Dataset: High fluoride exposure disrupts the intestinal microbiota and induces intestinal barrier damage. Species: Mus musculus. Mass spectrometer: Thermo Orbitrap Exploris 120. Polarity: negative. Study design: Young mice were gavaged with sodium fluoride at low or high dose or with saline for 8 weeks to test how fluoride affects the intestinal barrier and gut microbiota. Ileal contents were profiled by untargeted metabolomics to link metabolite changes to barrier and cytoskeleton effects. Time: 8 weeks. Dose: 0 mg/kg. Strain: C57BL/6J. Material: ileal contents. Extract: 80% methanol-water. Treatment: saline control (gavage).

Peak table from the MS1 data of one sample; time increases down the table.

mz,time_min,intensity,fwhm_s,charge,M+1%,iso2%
435.2745,4.80,2.6e6,3,1,33,-
525.2518,4.80,1.8e6,7,-,-,-
469.2798,4.80,1.3e6,4,-,-,-
515.2662,4.80,8.9e5,6,1,49,-
402.2310,4.80,7.5e5,5,-,-,-
881.6116,4.80,7.1e5,3,-,-,-
559.3323,4.80,6.6e5,7,-,-,-
387.2532,4.80,6.6e5,2,-,-,-
663.4468,4.80,6.4e5,1,-,-,-
477.3214,4.80,6.2e5,4,-,-,-
656.2542,4.80,5.6e5,7,-,-,-
596.2346,4.80,5.4e5,2,-,-,-
433.2588,4.80,3.6e6,2,1,31,-
305.1240,4.80,2.2e6,10,-,-,-
473.3267,4.80,1.9e6,3,1,39,-
962.6369,4.80,1.7e6,3,1,62,-
344.1528,4.80,1.3e6,6,1,24,-
195.8105,4.80,1.3e6,3,-,-,-
795.5398,4.80,1.2e6,2,1,73,-
570.3426,4.80,1.2e6,5,-,-,-
482.2937,4.80,9.9e5,5,1,49,-
675.2076,4.80,7.8e5,2,1,41,-
129.0554,4.80,6.5e5,13,-,-,-
467.3002,4.80,6.1e5,6,-,-,-
793.5239,4.80,5.7e5,3,-,-,-
485.2904,4.80,5.1e5,3,-,-,-
253.1441,4.81,3.1e6,2,-,-,-
467.2642,4.81,8.6e5,6,-,-,-
449.2900,4.81,7.6e5,3,1,27,-
277.7696,4.81,7.5e5,6,-,-,-
316.6319,4.81,6.7e5,7,-,-,-
316.7785,4.81,5.3e5,5,1,35,-
128.0099,4.81,6.4e5,11,-,-,-
555.2114,4.81,6.4e5,4,1,39,-
893.5751,4.81,5.2e5,6,-,-,-
487.3056,4.82,3.1e6,3,1,32,-
243.1596,4.82,1.3e6,3,-,-,-
495.3311,4.82,1.1e6,3,-,-,-
301.1475,4.82,8.4e5,2,-,-,-
279.7666,4.82,7.5e5,7,-,-,-
526.2551,4.82,5.6e5,7,-,-,-
288.6189,4.82,2.7e6,10,-,-,-
495.2956,4.82,2.5e6,2,1,36,-
926.6332,4.82,2.1e6,2,1,57,-
673.4304,4.82,1.4e6,2,1,41,-
112.9854,4.82,7.2e5,13,-,-,-
857.5748,4.82,5.7e5,2,-,-,-
618.2730,4.83,3.3e6,2,1,42,12
671.4152,4.83,1.3e6,2,1,47,-
545.3140,4.83,7.7e5,6,1,43,-
225.0612,4.83,6.7e5,16,-,-,-
239.1648,4.83,6.0e5,2,-,-,-
895.5911,4.83,5.3e5,3,-,-,-
924.6202,4.83,2.2e6,2,1,64,-
393.2273,4.83,6.4e5,3,-,-,-
515.3040,4.84,4.0e6,4,1,31,-
638.2449,4.84,1.5e6,2,1,34,-
511.2724,4.84,8.8e5,12,-,-,-
944.5886,4.84,7.9e5,1,-,-,-
736.5180,4.84,7.8e5,10,-,-,-
946.6044,4.84,6.8e5,1,-,-,-
526.3220,4.84,1.9e6,2,1,35,-
221.0850,4.84,9.7e5,4,-,-,-
655.4044,4.84,6.1e5,3,1,45,-
522.2880,4.84,5.6e5,2,-,-,-
631.3478,4.85,3.0e6,3,1,37,-
478.3163,4.85,1.9e6,2,1,36,-
396.1842,4.85,1.1e6,8,1,33,-
578.2433,4.85,5.0e5,3,-,-,-
657.4370,4.85,5.0e5,1,-,-,-
591.1350,4.85,4.9e5,2,1,43,-
491.2096,4.85,2.5e6,3,1,32,-
501.3201,4.85,1.7e6,3,1,34,-
317.6399,4.85,9.0e5,10,-,-,-
193.0865,4.85,6.2e5,3,-,-,-
581.2401,4.85,5.7e5,3,1,45,-
607.3473,4.85,5.0e5,3,-,-,-
944.6269,4.86,4.3e6,1,1,60,22
391.2843,4.86,4.2e6,2,1,31,-
588.3087,4.86,1.7e6,2,1,43,31
359.1888,4.86,1.2e6,6,-,-,-
492.7626,4.86,8.3e5,3,-,-,-
650.2630,4.86,6.5e5,2,-,-,-
446.2903,4.86,6.1e5,3,-,-,-
117.0191,4.86,5.9e5,12,-,-,-
615.3280,4.86,5.3e5,2,-,-,-
72.4736,4.86,5.0e5,2,-,-,-
435.2744,4.86,3.8e6,2,1,26,-
450.2571,4.86,6.8e5,3,-,-,-
385.3064,4.86,5.8e5,3,-,-,-
781.5611,4.86,5.7e5,2,1,47,-
90.1704,4.86,9.2e5,2,-,-,-
494.2937,4.86,8.1e5,3,-,-,-
522.3251,4.86,7.9e5,2,-,-,-
494.3326,4.86,7.2e5,1,-,-,-
511.3264,4.86,6.4e5,4,-,-,-
426.2853,4.86,6.1e5,1,-,-,-
465.3216,4.87,2.2e6,2,1,33,-
506.3479,4.87,1.5e6,2,1,37,-
90.2825,4.87,1.0e6,1,-,-,-
